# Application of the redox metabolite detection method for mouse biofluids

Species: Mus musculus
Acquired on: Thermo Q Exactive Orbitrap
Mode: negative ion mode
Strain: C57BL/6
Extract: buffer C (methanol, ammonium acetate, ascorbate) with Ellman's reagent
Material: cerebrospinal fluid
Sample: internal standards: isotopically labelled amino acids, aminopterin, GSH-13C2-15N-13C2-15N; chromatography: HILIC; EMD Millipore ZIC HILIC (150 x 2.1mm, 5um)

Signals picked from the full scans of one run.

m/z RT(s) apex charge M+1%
96.970 488 1.3e6 - -
546.962 490 1.6e6 1 30
394.968 491 1.6e8 1 16
257.983 491 2.4e7 1 12
145.015 491 2.0e7 1 6
306.987 491 1.6e7 1 11
790.947 491 1.3e7 1 33
153.998 491 1.3e7 1 6
426.940 491 3.2e6 1 17
138.987 491 3.1e6 - -
152.990 491 2.8e6 - -
169.993 491 2.5e6 - -
229.988 491 2.4e6 1 13
135.972 491 1.3e6 - -
260.994 491 1.2e6 1 9
94.981 497 2.7e6 - -
395.972 498 9.0e6 - -
257.984 498 4.4e6 1 12
306.988 498 4.4e6 - -
153.998 503 5.1e6 - -
426.940 503 1.3e6 1 18
306.988 504 4.7e6 1 12
394.968 504 5.7e7 1 17
257.983 504 5.1e6 1 13
129.021 512 3.1e6 - -
147.031 512 2.6e6 - -
145.017 514 5.0e6 - -
396.968 517 3.6e6 - -
129.022 517 3.2e6 - -
394.995 517 2.9e6 - -
94.982 517 2.8e6 - -
226.997 518 2.0e6 1 6
145.015 520 3.5e6 - -
197.987 523 9.3e6 - -
165.041 523 6.0e6 1 5
129.020 523 4.0e6 - -
153.997 523 3.8e6 1 5
147.031 523 3.5e6 1 5
439.151 524 1.8e6 1 21
383.988 524 1.2e6 1 15
394.968 524 3.4e7 1 17
175.025 524 6.6e6 - -
94.981 524 2.9e6 - -
306.987 524 2.8e6 1 13
257.983 524 2.2e6 1 14
790.946 524 1.3e6 1 34
145.015 526 2.1e6 - -
394.966 530 8.8e7 1 17
191.020 530 8.5e6 1 8
306.986 530 7.4e6 1 11
257.982 530 5.6e6 1 14
129.020 530 3.8e6 - -
426.938 530 2.7e6 1 14
367.055 532 4.8e6 1 15
394.966 533 1.1e8 1 16
257.982 533 1.3e7 1 12
306.986 533 9.3e6 1 14
153.997 533 8.8e6 - -
174.018 533 3.2e6 - -
87.009 533 2.1e6 - -
152.989 533 2.1e6 - -
169.992 533 1.8e6 - -
571.000 533 1.4e6 - -
229.987 533 1.3e6 - -
175.025 534 3.5e8 1 7
115.004 534 1.1e7 - -
375.040 536 2.4e6 1 18
209.032 536 1.6e6 - -
385.065 536 1.3e6 1 21
394.969 539 3.8e7 1 16
175.038 539 4.5e6 - -
306.989 539 3.0e6 1 15
257.984 539 2.2e6 1 13
175.008 539 2.0e6 - -
101.025 540 1.3e6 - -
359.045 545 1.9e7 1 14
394.969 545 8.5e7 1 16
306.988 545 5.5e6 1 15
257.984 545 5.0e6 1 14
153.998 545 4.9e6 - -
358.049 545 4.9e6 - -
571.003 545 3.0e6 1 16
71.014 545 1.6e6 - -
426.941 545 1.5e6 - -
87.009 546 7.3e6 - -
373.042 546 6.3e6 1 24
174.019 546 4.9e6 - -
175.026 548 1.6e9 1 7
351.060 548 3.3e7 1 14
94.981 548 2.6e6 - -
115.004 549 5.0e7 1 4
127.004 549 2.3e6 - -
175.034 551 9.8e6 - -
113.025 551 3.9e6 1 7
175.011 551 2.3e6 - -
175.013 552 2.1e6 - -
178.033 552 1.6e6 - -
175.035 554 4.7e6 - -
145.062 554 2.8e6 - -
396.962 554 1.7e6 - -
257.982 554 1.4e6 1 21
406.011 557 1.5e6 - -
111.009 557 1.3e6 - -
145.063 558 3.4e6 - -
394.967 566 4.0e7 1 15
277.944 566 4.1e6 1 7
306.987 566 3.2e6 1 13
375.039 566 1.7e6 1 16
257.983 566 1.7e6 1 11
175.018 566 1.4e6 - -
219.176 569 1.9e6 - -
394.966 572 3.7e7 1 15
306.986 572 2.7e6 1 14
306.986 578 1.2e6 - -
394.966 585 3.1e7 1 18
306.986 585 2.3e6 1 12
359.043 585 1.3e6 1 13
197.987 591 9.3e6 1 8
394.966 592 2.5e7 1 18
306.986 592 1.8e6 1 13
94.981 594 2.9e6 - -
578.961 597 2.5e6 1 22
426.956 597 2.0e6 1 15
191.020 599 1.5e7 1 7
147.030 599 1.2e7 - -
129.020 599 8.4e6 - -
87.009 599 3.4e6 - -
209.031 599 3.3e6 - -
94.981 599 2.8e6 - -
111.009 599 1.6e6 - -
165.041 599 1.3e6 1 6
191.025 605 1.9e7 - -
394.977 605 1.1e7 1 16
426.967 605 1.6e6 1 16
129.020 607 1.2e7 - -
197.987 607 6.7e6 - -
111.009 607 2.3e6 - -
383.048 607 1.8e6 - -
245.972 607 1.3e6 - -
245.982 609 1.2e6 1 9
87.011 611 5.1e6 - -
94.983 611 2.7e6 - -
154.000 611 2.2e6 - -
99.011 611 1.6e6 1 4
101.027 611 1.5e6 1 5
409.055 612 4.4e6 1 14
147.034 613 1.8e7 1 6
129.023 613 1.3e7 1 5
391.043 613 3.1e6 1 12
401.068 613 2.3e6 1 14
383.058 613 2.0e6 - -
165.045 613 1.9e6 - -
427.066 613 1.5e6 1 12
394.988 613 1.3e6 - -
419.080 613 1.2e6 1 13
94.984 615 2.8e6 - -
191.038 615 1.4e6 - -
147.043 615 1.3e6 - -
129.024 618 9.9e6 - -
197.994 618 6.5e6 - -
154.003 618 1.8e6 - -
99.012 618 1.5e6 - -
367.063 619 1.3e6 - -
394.966 624 3.3e7 1 16
175.025 624 2.8e7 - -
191.020 624 1.0e7 - -
147.030 624 8.0e6 - -
129.020 624 6.2e6 1 5
306.986 624 2.7e6 1 12
367.053 624 2.6e6 1 13
87.009 624 2.3e6 - -
257.982 624 1.5e6 1 14
426.937 636 1.6e6 1 17
394.965 637 1.4e8 1 17
306.985 637 1.3e7 1 13
153.997 637 1.1e7 - -
257.981 637 9.0e6 1 13
790.942 637 6.3e6 1 36
169.992 637 1.9e6 - -
152.989 637 1.5e6 1 3
138.986 637 1.3e6 - -
394.965 645 6.8e7 1 16
306.985 645 5.6e6 1 12
257.981 645 2.8e6 1 14
173.009 646 1.6e6 1 6
394.965 653 1.2e8 1 17
306.986 653 1.1e7 1 13
257.981 653 7.0e6 1 12
790.942 653 5.7e6 1 32
207.015 653 2.6e6 1 6
169.992 653 1.8e6 - -
152.989 653 1.4e6 1 4
135.030 655 1.1e7 1 4
578.961 655 1.7e6 1 27
94.981 657 2.9e6 - -
129.019 657 1.5e6 - -
394.966 659 8.5e7 1 16
306.986 659 7.4e6 1 11
257.982 659 4.2e6 1 12
394.966 673 2.6e7 1 18
306.985 673 2.0e6 1 12
306.986 693 1.3e6 - -
394.966 694 1.8e7 1 15
88.988 701 3.7e6 1 2
94.981 707 2.5e6 - -
138.971 709 1.7e6 1 2
395.968 711 3.0e6 1 3
394.966 714 2.0e7 - -
96.960 714 2.1e6 - -
306.985 714 1.6e6 - -
396.960 714 1.6e6 1 19
154.015 714 1.6e6 1 7
198.004 714 1.3e6 - -
191.020 716 1.5e6 1 7
394.966 723 1.4e7 1 16
213.982 725 1.8e6 1 9
197.987 731 6.0e7 1 7
153.997 731 7.7e6 1 6
175.025 744 1.4e7 - -
394.966 757 2.7e7 1 18
306.985 757 2.3e6 1 13
394.966 764 5.4e7 1 17
306.986 764 5.3e6 1 11
153.997 764 4.5e6 1 6
257.982 764 3.4e6 1 12
394.966 771 3.2e7 1 16
306.986 771 2.5e6 1 12
257.982 771 1.2e6 1 13
198.005 773 4.5e6 1 8
394.966 781 1.4e7 1 17
394.965 788 4.0e7 1 15
306.985 788 3.8e6 1 12
153.997 788 3.6e6 1 5
257.982 788 2.1e6 1 13
176.028 788 1.3e6 - -
394.966 797 7.7e7 1 17
175.025 797 1.6e7 - -
306.985 797 7.4e6 1 11
153.997 797 6.7e6 1 6
257.982 797 5.4e6 1 14
169.992 797 1.3e6 - -
394.966 808 6.3e7 1 17
175.025 808 1.8e7 1 6
306.985 808 6.4e6 1 12
153.997 808 5.8e6 - -
257.982 808 3.6e6 - -
394.966 817 1.3e7 1 16
394.966 825 2.6e7 1 16
306.985 825 2.2e6 1 12
394.965 834 2.8e7 1 16
306.985 834 2.4e6 1 13
175.025 841 1.2e7 1 7
394.966 844 3.7e7 1 16
306.986 844 3.2e6 1 13
153.997 844 2.9e6 1 5
257.982 844 1.6e6 1 12
94.981 847 2.1e6 - -
394.966 852 1.3e7 1 17
213.982 875 1.4e6 1 8
410.960 886 5.0e6 1 16
94.981 886 2.0e6 - -
394.965 919 1.6e7 1 16
306.985 919 1.3e6 1 12
394.965 924 3.0e7 1 17
306.985 924 2.6e6 1 12
153.997 924 2.3e6 1 5
94.981 943 1.9e6 - -
94.981 964 1.9e6 - -
394.966 993 3.2e7 1 17
306.986 993 2.4e6 1 11
153.997 993 1.8e6 - -
394.966 1106 3.3e7 1 16
306.986 1106 2.7e6 1 11
153.997 1106 2.2e6 - -
94.981 1117 1.5e6 - -
94.981 1136 1.5e6 - -
94.981 1147 1.5e6 - -
100.986 1154 3.0e6 - -
122.968 1170 5.8e6 - -
140.978 1170 4.6e6 - -
100.986 1173 6.7e6 1 1
367.883 1173 1.2e6 - -
347.887 1179 1.3e6 - -
188.940 1180 7.5e6 1 2
140.978 1180 5.2e6 1 1
206.950 1180 4.0e6 1 3
294.904 1180 3.6e6 1 4
184.968 1180 2.1e6 1 2
440.861 1180 1.6e6 - -
94.981 1180 1.4e6 - -
312.915 1180 1.4e6 - -
228.932 1182 9.6e6 - -
162.960 1182 7.4e6 1 1
122.968 1182 6.6e6 1 1
334.897 1182 4.2e6 1 4
400.869 1182 4.0e6 - -
100.986 1183 6.3e6 - -
394.967 1186 1.7e6 1 16
94.981 1194 1.5e6 - -
394.967 1200 2.6e6 1 15
94.981 1215 1.4e6 - -
394.966 1231 4.0e6 1 16
94.981 1234 1.5e6 1 4
394.967 1242 1.1e7 1 16
94.981 1253 1.3e6 - -
